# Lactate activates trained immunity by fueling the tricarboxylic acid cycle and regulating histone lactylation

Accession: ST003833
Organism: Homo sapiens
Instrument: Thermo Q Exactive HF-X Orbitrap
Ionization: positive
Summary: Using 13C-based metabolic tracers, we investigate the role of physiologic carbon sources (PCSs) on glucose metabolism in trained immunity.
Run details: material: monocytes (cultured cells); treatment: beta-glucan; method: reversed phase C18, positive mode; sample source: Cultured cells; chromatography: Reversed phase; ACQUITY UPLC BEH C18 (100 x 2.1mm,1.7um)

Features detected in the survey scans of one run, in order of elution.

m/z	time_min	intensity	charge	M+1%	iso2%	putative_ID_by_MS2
546.987	0.58	4.4e5	-	-	-
630.947	0.58	3.2e5	-	-	-
571.924	0.61	3.0e5	-	-	-
538.954	0.61	2.8e5	-	-	-
522.981	0.61	2.0e5	-	-	-
604.967	0.63	1.6e6	-	-	-
399.144	0.63	1.6e6	-	-	-
576.977	0.63	1.0e6	-	-	-
481.948	0.63	5.9e5	-	-	-
600.955	0.63	3.7e5	-	-	-
496.930	0.63	2.8e5	-	-	-
452.915	0.63	2.1e5	-	-	-
501.065	0.65	3.2e6	1	9	18
530.075	0.65	7.0e5	-	-	-
517.070	0.65	2.6e5	-	-	-
489.115	0.68	2.1e5	-	-	-
474.069	0.71	8.6e5	-	-	-
512.025	0.71	5.7e5	-	-	-
496.051	0.71	5.1e5	-	-	-
526.081	0.71	3.3e5	-	-	-
495.124	0.71	2.8e5	-	-	-
401.066	0.71	2.7e5	-	-	-
542.055	0.71	2.3e5	-	-	-
599.084	0.71	2.1e5	-	-	-
400.138	0.71	2.0e5	-	-	-
534.007	0.71	1.8e5	1	13	-
491.997	1.00	2.6e5	1	39	5
617.134	1.02	1.9e5	1	21	4
613.158	1.26	6.2e5	1	24	7
537.168	1.97	5.4e6	1	23	4	C20H25N8O10+
400.030	1.97	3.5e5	-	-	-
559.150	1.97	2.2e5	1	19	4	C20H24N8NaO10+
464.081	2.62	2.8e5	1	16	3	2-[[9-[(2S,3S,4R,5R)-3,4-dihydroxy-5-(phosphonooxymethyl)oxolan-2-yl]purin-6-yl]amino]butanedioic acid, C14H18N5O11P [M+H]+
394.127	2.92	3.6e5	1	15	4
449.206	2.96	3.1e5	1	18	5
492.140	3.10	3.6e5	1	19	3
404.148	3.17	2.4e5	1	18	4	C16H26N3O7S+
392.148	3.43	7.2e5	1	17	5
420.143	3.44	2.6e5	1	18	4
584.205	3.66	4.5e5	1	24	8	C21H38N5O10S2+
413.141	3.85	2.0e5	1	16	2
410.217	4.05	1.8e5	2	37	-
455.245	4.14	2.2e5	3	74	-
457.111	4.25	3.6e5	1	19	3	C17H22N4O9P+
548.275	4.36	5.3e5	1	23	4
457.265	4.41	8.1e5	1	24	3	C21H37N4O7+
399.127	4.45	6.0e5	1	18	2
422.159	4.46	2.1e5	1	17	5	C16H28N3O8S+
432.280	4.68	3.1e5	1	20	3
420.202	4.79	3.5e5	2	41	-
444.179	4.81	7.1e5	1	20	4	C19H30N3O7S+
462.190	4.81	5.3e5	1	22	4	C19H32N3O8S+
439.101	4.81	5.1e5	-	-	-	C17H20N4O8P+
420.041	4.81	3.5e5	2	38	-
476.306	4.87	2.8e5	1	21	4
471.281	4.96	2.1e5	1	35	4	C22H39N4O7+
520.333	5.04	2.1e5	1	24	4	C22H50NO12+
460.174	5.13	8.1e5	1	22	4
582.061	5.26	1.7e5	1	5	-
446.195	5.38	2.3e5	1	25	4
462.190	5.71	3.4e5	1	21	4
434.195	5.76	4.1e5	1	18	4	C18H32N3O7S+
513.517	5.92	1.7e6	1	2	-
513.268	5.92	1.6e6	2	62	-
550.276	5.92	7.1e5	-	-	-
550.026	5.92	5.9e5	2	74	-
597.555	5.92	2.0e5	2	41	-
550.777	5.92	2.3e5	-	-	-
514.017	5.93	4.0e5	-	-	-
597.305	5.93	1.8e5	2	82	-
502.738	5.96	3.2e5	2	48	-
641.330	6.00	2.1e5	3	106	-
590.791	6.00	2.0e5	2	87	-
591.042	6.01	2.4e5	-	-	-
579.288	6.03	2.2e5	1	6	-
579.037	6.04	2.0e5	2	75	-
546.277	6.05	5.8e6	1	2	-
546.027	6.05	5.3e6	2	72	-
546.775	6.05	1.6e6	1	1	-
488.499	6.06	2.5e5	2	52	-
488.750	6.06	2.3e5	1	3	-
510.264	6.10	2.4e5	-	-	-
510.013	6.12	2.0e5	2	68	-
587.043	6.14	1.4e6	1	4	-
586.793	6.14	1.1e6	2	83	-
587.543	6.14	4.7e5	1	2	-
502.222	6.22	2.0e5	1	24	4
484.211	6.23	1.9e5	1	21	4
641.658	6.47	2.9e5	3	100	-
500.206	6.49	3.4e5	1	23	4
570.340	6.77	3.2e5	1	28	-
480.277	7.18	1.2e6	1	29	4
498.288	7.18	5.1e5	1	30	4
538.281	7.18	3.3e5	1	28	4
516.299	7.18	2.8e5	1	26	4
533.326	7.18	2.6e5	1	29	5
462.267	7.18	2.1e5	1	27	4
415.209	7.30	3.4e5	1	24	3
618.339	7.32	9.6e5	1	33	5
393.225	7.32	6.0e5	1	21	2
407.240	7.32	4.1e5	1	22	3
640.321	7.32	2.7e5	1	35	6
576.293	7.33	4.1e5	1	30	5
393.285	7.36	1.4e6	1	24	3
421.317	7.36	7.3e5	1	24	-
398.241	7.36	6.4e5	1	23	-
618.306	7.36	3.0e5	1	33	-
616.323	7.38	6.5e5	1	31	-
638.306	7.38	2.3e5	1	31	-
417.224	7.38	2.2e5	1	26	3
560.298	7.42	2.1e5	1	32	6
447.260	7.47	4.0e5	1	26	7
403.138	7.53	5.4e5	1	22	3
574.277	7.53	2.5e5	-	-	-
399.214	7.65	3.2e5	1	22	-
555.526	7.70	1.9e6	1	33	6
554.530	7.70	4.4e5	-	-	-
577.508	7.70	5.0e5	1	35	6
415.211	7.72	2.9e5	1	25	3
602.310	7.74	1.8e5	1	31	5
406.352	7.77	3.8e5	1	24	3	C22H48NO5+
592.324	7.77	2.8e5	1	29	-
552.330	7.80	5.5e5	1	30	5
415.211	7.93	2.1e7	1	26	4
437.192	7.93	6.4e6	1	26	4
460.269	7.93	6.2e6	1	30	5	C26H38NO6+
432.237	7.93	3.8e6	1	25	4
616.323	7.93	9.4e5	1	35	6
483.248	7.93	5.6e5	-	-	-
453.167	7.93	3.9e5	1	29	-
397.200	7.93	3.7e5	1	27	-	C24H29O5+
528.270	7.93	3.5e5	1	31	-
391.284	7.93	2.8e5	1	26	-	C24H39O4+
431.276	7.93	1.9e5	1	26	-
490.279	7.93	1.9e5	1	20	-
401.229	7.96	8.2e5	1	24	2
544.303	7.96	5.2e5	1	29	5
574.277	7.96	4.9e5	1	28	4
484.245	7.96	3.2e5	1	26	4
638.305	7.96	3.0e5	1	36	6
566.285	7.96	2.3e5	1	27	4
526.293	7.96	1.9e5	1	26	4
412.305	8.02	2.1e6	1	25	3	CAR 16:2;O, C23H41NO5 [M+H]+
600.329	8.04	1.7e6	1	35	6
558.282	8.04	8.7e5	1	29	5
622.311	8.04	6.2e5	1	36	6
399.122	8.06	3.6e5	1	28	-
618.339	8.09	4.5e5	1	33	7
403.245	8.09	2.7e5	1	21	2
576.293	8.09	2.6e5	1	31	6
614.308	8.09	1.8e5	1	32	-
533.325	8.13	7.2e5	1	27	4
498.288	8.13	6.9e5	1	29	4
480.277	8.13	6.7e5	1	30	5
462.267	8.13	5.8e5	1	27	4	C26H40NO4S+
538.281	8.13	4.8e5	1	29	4
516.299	8.13	4.5e5	1	29	4
560.262	8.13	2.1e5	1	30	-
437.193	8.15	7.1e5	1	27	4
407.240	8.15	2.9e5	1	22	2
399.214	8.16	1.4e6	1	24	3	C22H32NaO5+
394.258	8.16	4.8e5	1	26	-	CAR 15:4;O, C22H35NO5 [M+H]+
394.295	8.27	3.8e5	1	24	3	C23H40NO4+
534.319	8.30	7.8e5	1	28	-
390.357	8.30	4.3e5	-	-	-
415.245	8.30	3.2e5	1	28	-
556.300	8.30	2.8e5	1	27	-
414.321	8.34	2.6e6	1	25	3	CAR 16:1;O, C23H43NO5 [M+H]+
415.211	8.34	6.9e5	1	28	3
396.310	8.37	1.4e6	1	24	3	CAR 16:2, C23H41NO4 [M+H]+
576.329	8.37	5.6e5	1	32	6
598.312	8.37	2.3e5	1	34	-
536.335	8.40	2.6e6	1	29	5
582.317	8.40	1.4e6	1	33	-	C30H49NO8P+
558.316	8.40	1.4e6	1	29	5	C26H50NO8P [M+Na]+
518.324	8.40	7.1e5	1	27	5
540.272	8.40	6.1e5	1	29	3
476.277	8.40	4.6e5	1	26	-	C23H43NO7P+
604.301	8.40	4.5e5	1	34	-
544.303	8.43	3.0e5	1	30	-
584.334	8.46	5.9e6	1	34	6
426.321	8.46	4.1e5	-	-	-	C24H44NO5+
431.276	8.46	2.0e5	1	34	-
393.310	8.46	1.9e5	-	-	-	C23H41N2O3+
440.336	8.49	4.3e6	1	27	4	CAR 18:2;O, C25H45NO5 [M+H]+
524.277	8.49	3.6e6	1	31	5	C27H43NO7P+
606.316	8.49	3.5e6	1	34	6
600.329	8.49	2.4e6	1	34	-
566.323	8.49	2.0e6	1	33	5
558.282	8.49	1.2e6	1	31	5
622.310	8.49	9.8e5	1	34	6
564.269	8.49	5.4e5	1	28	4
500.277	8.49	4.2e5	1	28	4	C25H43NO7P+
396.310	8.55	7.2e5	1	26	-	CAR 16:2, C23H41NO4 [M+H]+
542.324	8.55	5.9e5	1	30	5	LPC 20:5, C28H48NO7P [M+H]+
464.337	8.55	4.7e5	1	23	-
398.326	8.63	4.9e6	1	25	3	CAR 16:1, C23H43NO4 [M+H]+
416.336	8.63	3.7e6	1	25	3	CAR 16:0;O, C23H45NO5 [M+H]+
579.293	8.63	1.3e6	1	37	-
490.353	8.63	2.1e5	-	-	-
566.324	8.66	1.7e6	1	32	5	C30H49NO7P+
422.326	8.66	1.7e6	1	28	-	CAR 18:3, C25H43NO4 [M+H]+
415.245	8.66	8.5e5	1	23	3
538.351	8.66	3.5e5	1	29	5
466.352	8.66	2.4e5	1	32	-	CAR 20:3;O, C27H47NO5 [M+H]+
478.293	8.66	1.9e5	1	25	-
421.271	8.69	1.8e5	1	24	-
586.350	8.71	2.9e5	1	38	7
464.334	8.71	2.4e5	-	-	-
442.352	8.74	9.1e6	1	27	4	CAR 18:1;O, C25H47NO5 [M+H]+
472.342	8.74	3.7e6	1	33	5	C29H46NO4+
418.389	8.74	1.2e6	1	24	-
391.245	8.74	5.0e5	1	24	-
462.415	8.74	1.9e5	-	-	-
424.341	8.76	1.8e7	1	27	4	C25H46NO4+
448.341	8.76	8.4e6	1	30	5	CAR 20:4, C27H45NO4 [M+H]+
542.288	8.76	6.8e5	1	30	4
446.324	8.76	3.1e5	1	28	-
560.334	8.78	1.4e6	1	31	5
398.326	8.80	1.3e6	1	24	-	CAR 16:1, C23H43NO4 [M+H]+
558.319	8.80	4.1e5	1	32	-
412.342	8.80	2.4e5	1	30	63	CAR 17:1, C24H45NO4 [M+H]+
492.368	8.80	1.8e5	1	30	-	CAR 22:4;O, C29H49NO5 [M+H]+
470.384	8.80	1.8e5	-	-	-
468.368	8.83	6.7e5	1	29	-	CAR 20:2;O, C27H49NO5 [M+H]+
400.378	8.83	6.5e5	1	28	-
611.428	8.83	3.8e5	-	-	-
534.319	8.83	2.3e5	1	27	-
421.342	8.83	2.3e5	-	-	-
400.342	8.89	1.1e7	1	24	4	C23H46NO4+
582.319	8.89	1.4e6	1	34	-	C28H50NNaO8P+
524.277	8.89	1.3e6	1	29	4
540.272	8.89	6.1e5	1	30	-
604.301	8.89	5.1e5	1	30	-
450.357	8.89	4.3e5	1	29	3	C27H48NO4+
474.358	8.89	2.5e5	1	33	-
422.324	8.89	2.1e5	1	23	-
426.357	8.98	2.6e7	1	27	4	C25H48NO4+
444.368	8.98	1.7e6	1	28	4	CAR 18:0;O, C25H49NO5 [M+H]+
448.339	8.98	5.7e5	1	25	-
396.230	8.98	1.9e5	-	-	-
492.308	9.00	9.7e5	1	29	-	LPC 16:2, C24H46NO7P [M+H]+
476.373	9.00	6.8e5	1	34	-	C29H50NO4+
397.292	9.00	6.1e5	1	22	3
514.291	9.00	4.0e5	1	23	-	C24H46NNaO7P+
401.162	9.00	2.9e5	1	23	39
414.358	9.00	2.1e5	1	26	-	CAR 17:0, C24H47NO4 [M+H]+
402.394	9.02	1.9e6	1	28	-
470.384	9.02	1.5e6	1	29	-	CAR 20:1;O, C27H51NO5 [M+H]+
576.411	9.02	1.8e5	-	-	-
452.373	9.05	1.9e6	1	30	5	C27H50NO4+
446.420	9.05	5.6e5	-	-	-
395.277	9.09	1.5e6	1	23	3
502.390	9.09	4.1e5	-	-	-
466.390	9.12	1.8e5	-	-	-
468.308	9.14	6.4e6	1	24	4	LPC 14:0, C22H46NO7P [M+H]+
490.291	9.14	2.4e6	1	25	-	LPC 14:0, C22H46NO7P [M+Na]+
426.262	9.14	2.9e5	1	21	-
518.324	9.17	4.9e6	1	29	5	LPC 18:3, C26H48NO7P [M+H]+
542.324	9.17	2.1e6	-	-	-	LPC 20:5, C28H48NO7P [M+H]+
540.307	9.17	1.9e6	1	27	5
588.306	9.17	8.6e5	1	36	-
564.306	9.17	8.4e5	1	30	-
478.389	9.17	7.0e5	1	29	4	CAR 22:3, C29H51NO4 [M+H]+
476.277	9.17	5.9e5	1	25	-	C23H43NO7P+
525.281	9.17	2.9e5	1	14	-
428.373	9.20	4.3e6	1	27	-
454.389	9.23	9.9e6	1	30	-	CAR 20:1, C27H51NO4 [M+H]+
504.405	9.23	2.9e6	-	-	-	CAR 24:4, C31H53NO4 [M+H]+
516.306	9.23	2.2e6	1	26	3
474.259	9.23	2.4e5	-	-	-
494.324	9.26	2.2e7	1	27	4
452.277	9.26	2.7e6	1	26	-	C21H43NO7P+
472.399	9.26	6.2e5	-	-	-	CAR 20:0;O, C27H53NO5 [M+H]+
580.209	9.26	4.2e5	-	-	-
442.388	9.26	4.0e5	1	46	-
512.335	9.26	3.2e5	-	-	-
391.341	9.26	2.1e5	-	-	-
502.292	9.28	4.5e7	1	28	4
546.345	9.28	1.3e7	1	14	-
566.322	9.28	9.0e6	1	32	-
524.275	9.28	2.4e6	1	31	88
583.298	9.28	1.1e6	2	62	-
584.298	9.28	1.1e6	2	62	-
498.415	9.28	8.7e5	1	32	-
569.254	9.28	7.5e5	-	-	-
562.276	9.28	7.0e5	2	72	-
468.404	9.28	6.0e5	-	-	-
575.311	9.28	5.9e5	-	-	-
543.476	9.28	4.2e5	-	-	-
606.296	9.28	3.3e5	-	-	-
554.790	9.28	3.1e5	-	-	-
492.404	9.28	2.4e5	-	-	-
542.426	9.28	1.8e5	1	31	-
480.404	9.31	1.2e7	1	34	5	CAR 22:2, C29H53NO4 [M+H]+
526.292	9.33	3.6e8	1	29	6	LPE 22:6, C27H44NO7P [M+H]+
548.274	9.33	1.8e7	1	30	5
569.328	9.33	5.0e6	-	-	-
485.289	9.33	4.8e6	1	31	-	C29H41O6+
508.282	9.33	3.5e6	1	22	-
574.274	9.33	2.5e6	2	55	-
596.299	9.33	2.5e6	2	60	-
595.298	9.33	2.2e6	2	65	-
575.274	9.33	2.2e6	2	67	-
634.333	9.33	1.3e6	-	-	-
587.311	9.33	1.0e6	2	65	-
566.290	9.33	9.8e5	2	62	-
610.332	9.33	9.0e5	-	-	-
553.252	9.33	8.9e5	2	72	-
558.300	9.33	6.6e5	2	78	-
527.318	9.33	6.6e5	-	-	-
594.799	9.33	6.4e5	-	-	-
597.798	9.33	6.1e5	2	45	-
545.265	9.33	5.3e5	-	-	-
568.100	9.33	5.0e5	-	-	-
507.271	9.33	4.6e5	-	-	-
624.258	9.33	3.9e5	-	-	-
622.257	9.33	3.6e5	-	-	-
630.339	9.33	3.4e5	1	35	-
537.276	9.33	2.9e5	-	-	-
526.075	9.33	2.9e5	-	-	-
503.187	9.33	2.0e5	-	-	-
526.509	9.33	2.0e5	-	-	-
568.338	9.35	7.8e8	1	32	7	LPC 22:6, C30H50NO7P [M+H]+
590.320	9.35	3.4e7	1	32	7
482.323	9.35	3.6e6	1	25	-
569.314	9.35	1.9e6	1	20	-
567.419	9.35	1.0e6	-	-	-
506.420	9.35	6.5e5	1	26	-
568.093	9.35	6.3e5	-	-	-
551.331	9.35	5.3e5	-	-	-
544.371	9.35	4.8e5	-	-	-
576.772	9.35	4.7e5	-	-	-
484.281	9.35	4.7e5	-	-	-
579.323	9.35	4.5e5	-	-	-
563.275	9.35	4.4e5	2	75	-
572.091	9.35	4.3e5	-	-	-
564.622	9.35	3.7e5	-	-	-
554.288	9.35	3.1e5	-	-	-
505.301	9.35	2.6e5	-	-	-
554.323	9.35	2.1e5	-	-	-	LPC 21:6, C29H48NO7P [M+H]+
544.301	9.35	1.8e5	-	-	-
544.339	9.38	2.1e8	1	31	-	LPC 20:4, C28H50NO7P [M+H]+
468.389	9.38	8.6e5	1	29	-
600.467	9.38	6.2e5	-	-	-	C30H66NO10+
424.362	9.38	5.9e5	1	27	-
571.297	9.38	5.6e5	2	60	-
644.493	9.38	4.8e5	-	-	-
572.799	9.38	4.1e5	-	-	-
460.281	9.38	3.8e5	-	-	-
563.312	9.38	3.2e5	2	75	-
429.318	9.38	2.6e5	-	-	-
550.777	9.38	1.8e5	-	-	-
538.277	9.38	1.8e5	2	56	-
520.339	9.40	2.0e8	1	28	5	LPC 18:2, C26H50NO7P [M+H]+
478.292	9.40	2.1e7	1	24	4	C23H45NO7P+
542.321	9.40	1.5e7	1	31	-
500.274	9.40	1.5e6	1	22	-
547.298	9.40	9.4e5	2	70	-
548.299	9.40	9.4e5	-	-	-
559.299	9.40	8.4e5	2	45	-
556.441	9.40	7.4e5	-	-	-	C28H62NO9+
512.415	9.40	7.3e5	1	35	-	C26H58NO8+
604.360	9.40	7.3e5	-	-	-
560.299	9.40	6.3e5	2	69	-
539.312	9.40	4.7e5	-	-	-
551.313	9.40	2.9e5	-	-	-
546.801	9.40	2.8e5	-	-	-
519.534	9.40	2.6e5	-	-	-
456.404	9.43	3.9e6	1	28	-	CAR 20:0, C27H53NO4 [M+H]+
532.435	9.43	6.9e5	-	-	-
574.257	9.43	3.1e5	-	-	-
482.420	9.45	1.7e7	1	32	5	CAR 22:1, C29H55NO4 [M+H]+
570.354	9.48	1.2e8	1	32	6	LPC 22:5, C30H52NO7P [M+H]+
528.307	9.48	2.2e7	1	30	4	LPE 22:5, C27H46NO7P [M+H]+
592.336	9.48	1.9e7	1	32	7
508.339	9.48	4.8e6	1	28	-
550.290	9.48	2.2e6	1	30	-	C27H46NNaO7P+
560.307	9.48	7.8e5	2	58	-
632.391	9.48	6.7e5	-	-	-
561.307	9.48	6.5e5	2	77	-
470.420	9.48	5.5e5	-	-	-
468.324	9.48	4.4e5	-	-	-
636.386	9.48	4.3e5	-	-	-
646.370	9.48	3.0e5	-	-	-
552.320	9.48	3.0e5	2	68	-
624.273	9.48	3.0e5	-	-	-
539.284	9.48	2.3e5	-	-	-
552.344	9.48	2.1e5	-	-	-
596.355	9.50	3.1e6	-	-	-
508.435	9.50	3.0e6	-	-	-
586.334	9.50	1.7e6	-	-	-
504.307	9.50	1.7e6	1	27	-	C25H47NO7P+
610.370	9.50	1.0e6	-	-	-
618.336	9.50	5.5e5	-	-	-
582.339	9.50	4.3e5	-	-	-
546.355	9.53	1.5e7	1	31	6	LPC 20:3, C28H52NO7P [M+H]+
462.297	9.53	5.1e6	1	24	4
580.360	9.53	4.4e6	1	30	-
476.274	9.53	3.0e6	1	25	-	LPE 16:0, C21H44NO7P [M+Na]+
